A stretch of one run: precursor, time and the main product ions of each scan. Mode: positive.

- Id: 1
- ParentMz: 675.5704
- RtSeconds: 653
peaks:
675.5707(100)
607.4897(15)
608.4981(10)
605.4825(9)
673.5055(8)
184.0729(8)
563.4393(4)
559.4344(4)
363.2961(3)
534.4282(3)
339.2944(3)
533.4253(3)
673.5829(3)
200.9577(2)
319.2725(2)
609.5082(2)
673.4286(2)
167.1556(2)
END

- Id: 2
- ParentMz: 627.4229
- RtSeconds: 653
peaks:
559.4330(100)
560.4374(48)
561.4412(10)
319.2243(6)
90.9762(5)
375.2574(4)
624.0547(4)
299.1949(3)
339.2949(3)
END

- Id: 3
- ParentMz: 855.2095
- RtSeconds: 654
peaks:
855.2108(100)
356.0743(3)
355.0695(3)
299.0657(3)
357.0723(2)
216.9245(2)
559.4381(2)
371.0940(1)
149.0459(1)
852.7004(1)
285.0097(1)
657.5106(1)
631.4969(1)
END

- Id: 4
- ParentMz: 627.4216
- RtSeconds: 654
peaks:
559.4365(100)
560.4366(33)
293.2090(26)
90.9776(13)
319.2192(9)
158.9644(8)
561.4399(8)
339.2917(7)
559.5174(7)
376.2628(6)
END

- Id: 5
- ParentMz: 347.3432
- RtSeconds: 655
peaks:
347.3436(100)
137.1054(16)
332.3179(6)
END

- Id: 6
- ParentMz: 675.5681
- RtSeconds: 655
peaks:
675.5684(100)
607.4935(19)
673.5025(15)
608.4990(7)
605.4750(7)
319.2762(7)
533.4266(7)
167.1535(5)
559.4380(4)
606.4874(4)
563.4455(3)
184.0766(3)
411.3161(3)
END

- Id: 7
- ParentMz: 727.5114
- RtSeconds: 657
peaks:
659.5228(100)
559.4371(59)
660.5286(49)
727.5088(44)
657.5076(43)
560.4391(25)
658.5162(23)
685.4402(12)
661.5372(11)
585.4526(6)
561.4479(5)
END

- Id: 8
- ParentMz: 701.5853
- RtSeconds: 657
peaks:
701.5861(100)
633.5079(83)
634.5117(39)
631.4935(35)
559.4360(14)
632.4935(13)
635.5152(12)
167.1548(9)
339.2934(7)
226.9500(6)
419.3260(6)
699.5443(4)
293.2165(3)
END

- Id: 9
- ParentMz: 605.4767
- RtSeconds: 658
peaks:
605.4791(100)
293.2099(15)
603.5505(7)
603.4984(5)
313.2749(5)
602.4878(5)
603.4614(4)
294.2187(3)
END

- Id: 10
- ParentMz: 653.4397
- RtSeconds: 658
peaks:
319.2266(100)
585.4491(70)
339.2930(36)
375.2532(35)
321.2434(30)
586.4483(23)
651.4621(21)
340.2909(9)
650.5457(9)
END

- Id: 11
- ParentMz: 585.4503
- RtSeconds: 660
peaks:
585.4506(100)
583.4609(3)
END

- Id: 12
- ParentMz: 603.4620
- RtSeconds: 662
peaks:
603.4606(100)
601.4703(4)
265.1776(4)
601.5248(2)
601.3806(1)
184.8946(1)
END

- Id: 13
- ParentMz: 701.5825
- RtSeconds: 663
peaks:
701.5851(100)
631.4932(36)
632.4974(23)
633.5106(12)
226.9531(9)
419.3235(6)
158.9659(6)
345.2848(6)
111.0930(5)
339.2883(5)
END

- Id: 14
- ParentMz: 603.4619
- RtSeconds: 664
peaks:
603.4606(100)
265.1809(5)
601.5278(4)
601.4769(2)
339.2872(1)
266.1839(1)
END

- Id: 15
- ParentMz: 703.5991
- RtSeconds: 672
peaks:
703.6017(100)
633.5077(43)
635.5219(40)
636.5256(21)
637.4853(21)
634.5121(14)
645.3667(10)
535.4310(9)
701.5842(6)
195.1857(6)
226.9536(5)
701.5370(5)
638.4852(5)
END

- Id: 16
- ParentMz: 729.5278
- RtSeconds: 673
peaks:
661.5402(100)
659.5247(82)
662.5411(45)
660.5327(29)
685.4400(11)
663.5482(11)
561.4566(4)
663.4907(4)
END

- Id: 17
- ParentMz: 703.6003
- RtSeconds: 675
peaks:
703.6010(100)
535.4338(25)
645.3732(14)
536.4395(9)
635.5236(8)
633.5143(7)
646.3757(6)
638.4868(5)
209.2031(5)
636.5312(4)
591.4797(4)
637.4841(4)
592.4761(3)
701.5891(3)
339.2978(3)
365.3150(3)
537.4462(3)
634.5148(3)
347.3065(2)
END

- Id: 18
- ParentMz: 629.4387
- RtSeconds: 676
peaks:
561.4496(100)
562.4541(39)
563.4557(8)
321.2401(5)
90.9765(4)
END

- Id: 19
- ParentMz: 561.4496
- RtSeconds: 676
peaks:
561.4507(100)
559.5201(16)
559.1235(3)
END

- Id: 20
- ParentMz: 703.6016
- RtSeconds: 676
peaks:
703.6003(100)
633.5073(7)
561.4481(6)
591.4769(5)
209.2019(4)
636.5238(3)
635.5228(3)
365.3199(3)
347.3104(3)
421.3435(2)
562.4619(2)
634.5192(2)
701.6082(2)
701.4296(2)
339.2896(2)
END

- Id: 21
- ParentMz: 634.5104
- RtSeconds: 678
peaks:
634.5140(100)
563.4609(75)
631.4952(57)
339.2926(40)
321.2397(34)
564.4652(22)
313.2767(19)
632.4926(15)
377.2657(15)
355.2850(13)
END

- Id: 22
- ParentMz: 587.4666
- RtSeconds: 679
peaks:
587.4665(100)
587.5492(15)
END

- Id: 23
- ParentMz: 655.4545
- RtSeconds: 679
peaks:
587.4664(100)
588.4706(45)
589.4732(8)
321.2418(6)
END

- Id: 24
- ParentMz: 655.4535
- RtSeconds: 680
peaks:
587.4660(100)
588.4694(41)
589.4705(9)
321.2404(7)
90.9772(4)
END

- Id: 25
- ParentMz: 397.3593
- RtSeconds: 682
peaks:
397.3582(100)
187.1242(57)
382.3375(10)
188.1276(7)
200.1336(3)
END

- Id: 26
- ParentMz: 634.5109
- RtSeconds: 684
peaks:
634.5097(100)
631.4906(21)
563.4595(10)
632.4982(8)
293.2086(6)
END

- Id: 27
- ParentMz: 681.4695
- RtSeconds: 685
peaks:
613.4839(100)
614.4873(42)
615.4857(13)
678.5764(9)
679.4818(7)
90.9786(6)
679.5696(5)
549.4554(4)
END

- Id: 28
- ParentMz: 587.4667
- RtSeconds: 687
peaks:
585.4509(100)
587.4655(69)
529.3862(5)
END

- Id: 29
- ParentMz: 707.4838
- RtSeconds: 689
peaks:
639.4966(100)
640.5002(41)
704.5980(21)
575.4676(11)
641.5014(9)
705.6042(8)
703.5991(4)
576.4714(3)
END

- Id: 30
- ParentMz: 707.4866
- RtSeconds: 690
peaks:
639.4973(100)
640.5017(47)
641.5065(15)
704.6024(13)
705.6046(6)
90.9762(6)
575.4689(5)
576.4750(4)
703.5885(4)
END

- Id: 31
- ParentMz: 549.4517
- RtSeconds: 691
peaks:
549.4525(100)
546.4990(33)
END

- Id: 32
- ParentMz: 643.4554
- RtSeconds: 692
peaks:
575.4668(100)
576.4688(32)
640.5019(17)
577.4736(11)
641.5038(8)
640.4100(3)
END

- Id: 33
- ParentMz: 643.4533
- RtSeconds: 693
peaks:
575.4669(100)
576.4713(32)
640.4999(12)
577.4732(7)
90.9761(5)
END

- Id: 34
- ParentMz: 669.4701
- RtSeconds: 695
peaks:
601.4814(100)
602.4854(41)
667.7906(15)
667.4626(13)
603.4871(6)
666.7719(5)
90.9777(5)
667.1105(4)
613.4854(3)
158.9608(3)
END

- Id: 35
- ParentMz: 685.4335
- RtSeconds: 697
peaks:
685.4363(100)
549.4445(8)
614.4866(7)
550.4550(5)
615.5045(4)
END

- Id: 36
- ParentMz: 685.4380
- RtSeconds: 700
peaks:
685.4379(100)
END

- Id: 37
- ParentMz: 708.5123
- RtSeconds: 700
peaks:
551.3321(100)
607.3937(92)
663.4585(68)
495.2697(64)
639.5003(63)
608.3967(39)
664.4575(37)
640.4987(31)
552.3335(20)
575.4647(17)
496.2687(17)
574.5206(13)
609.4036(11)
439.2047(11)
641.4989(9)
706.5984(8)
576.4657(8)
665.4664(7)
551.3958(6)
553.3389(5)
705.6164(5)
END

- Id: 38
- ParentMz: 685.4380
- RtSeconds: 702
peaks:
685.4380(100)
END

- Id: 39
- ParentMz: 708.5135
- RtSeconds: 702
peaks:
607.3939(100)
551.3309(86)
663.4579(82)
495.2674(59)
608.3953(45)
552.3336(44)
664.4611(42)
639.4961(41)
640.5014(15)
496.2657(14)
553.3340(11)
439.2070(11)
609.4028(8)
665.4567(8)
706.5968(5)
641.5159(5)
440.2099(4)
708.5081(4)
497.2816(4)
END

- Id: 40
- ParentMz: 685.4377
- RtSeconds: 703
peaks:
685.4376(100)
END

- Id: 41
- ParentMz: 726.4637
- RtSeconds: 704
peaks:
685.4376(100)
686.4409(49)
687.4442(10)
END

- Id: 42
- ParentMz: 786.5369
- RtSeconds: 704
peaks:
124.0872(100)
125.0836(17)
123.0915(13)
663.4606(6)
607.3926(5)
495.2659(4)
126.1023(3)
END

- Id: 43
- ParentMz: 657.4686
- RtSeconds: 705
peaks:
589.4813(100)
590.4863(34)
591.4880(10)
END

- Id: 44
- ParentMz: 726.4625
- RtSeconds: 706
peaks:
685.4360(100)
686.4410(50)
589.4802(15)
687.4451(10)
590.4905(4)
END

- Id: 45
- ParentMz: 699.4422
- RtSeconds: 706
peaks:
563.4662(100)
564.4693(34)
696.1339(12)
695.7901(4)
END

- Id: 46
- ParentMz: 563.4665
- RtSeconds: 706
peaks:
563.4664(100)
560.5137(6)
282.2810(4)
561.5309(4)
561.3927(4)
END

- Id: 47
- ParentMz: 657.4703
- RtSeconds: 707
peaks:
589.4828(100)
590.4838(59)
591.4868(7)
90.9766(5)
END

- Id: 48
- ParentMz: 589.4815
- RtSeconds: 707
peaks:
589.4841(100)
587.5527(11)
310.3119(9)
308.3034(4)
587.5139(4)
END

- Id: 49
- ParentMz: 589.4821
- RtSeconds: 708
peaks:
589.4827(100)
310.3146(7)
587.5518(6)
327.3394(3)
END

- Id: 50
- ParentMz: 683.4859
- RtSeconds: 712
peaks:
615.4976(100)
616.5023(43)
617.5063(9)
END

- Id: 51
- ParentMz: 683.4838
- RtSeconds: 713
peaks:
615.4965(100)
616.5027(44)
617.5045(7)
90.9762(5)
END

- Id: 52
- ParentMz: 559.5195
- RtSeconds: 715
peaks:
559.5179(100)
559.4249(3)
END

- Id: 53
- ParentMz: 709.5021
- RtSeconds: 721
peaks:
641.5137(100)
642.5154(45)
643.5197(12)
706.6130(6)
705.8080(3)
644.5199(3)
706.1546(3)
90.9772(3)
707.1830(3)
END

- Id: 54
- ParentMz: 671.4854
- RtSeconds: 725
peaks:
603.4988(100)
604.5020(50)
605.5063(14)
90.9777(5)
END

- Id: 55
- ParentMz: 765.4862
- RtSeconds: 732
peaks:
629.5145(100)
630.5132(44)
631.5226(12)
694.5495(7)
641.5156(6)
158.9636(4)
707.5098(4)
END

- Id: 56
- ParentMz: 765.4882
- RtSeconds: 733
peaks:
629.5130(100)
630.5172(58)
631.5247(14)
694.5566(5)
END

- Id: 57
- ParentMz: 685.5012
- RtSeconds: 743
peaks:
617.5118(100)
618.5163(38)
619.5178(9)
END

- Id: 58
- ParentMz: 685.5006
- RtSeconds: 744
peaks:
617.5128(100)
618.5166(43)
619.5209(11)
90.9773(3)
END

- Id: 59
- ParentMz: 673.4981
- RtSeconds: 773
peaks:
605.5108(100)
606.5125(33)
607.5157(10)
603.4985(4)
604.4919(4)
90.9770(4)
END

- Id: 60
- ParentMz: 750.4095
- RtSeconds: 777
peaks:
709.3815(100)
711.3793(58)
710.3880(52)
712.3843(18)
150.0527(6)
END

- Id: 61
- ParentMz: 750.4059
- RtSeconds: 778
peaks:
709.3790(100)
711.3829(65)
710.3825(54)
712.3755(20)
END

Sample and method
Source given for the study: food metagenome
Acquired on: maXis
Method: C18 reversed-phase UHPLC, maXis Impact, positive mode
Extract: ethanol
Material: beef
Dataset: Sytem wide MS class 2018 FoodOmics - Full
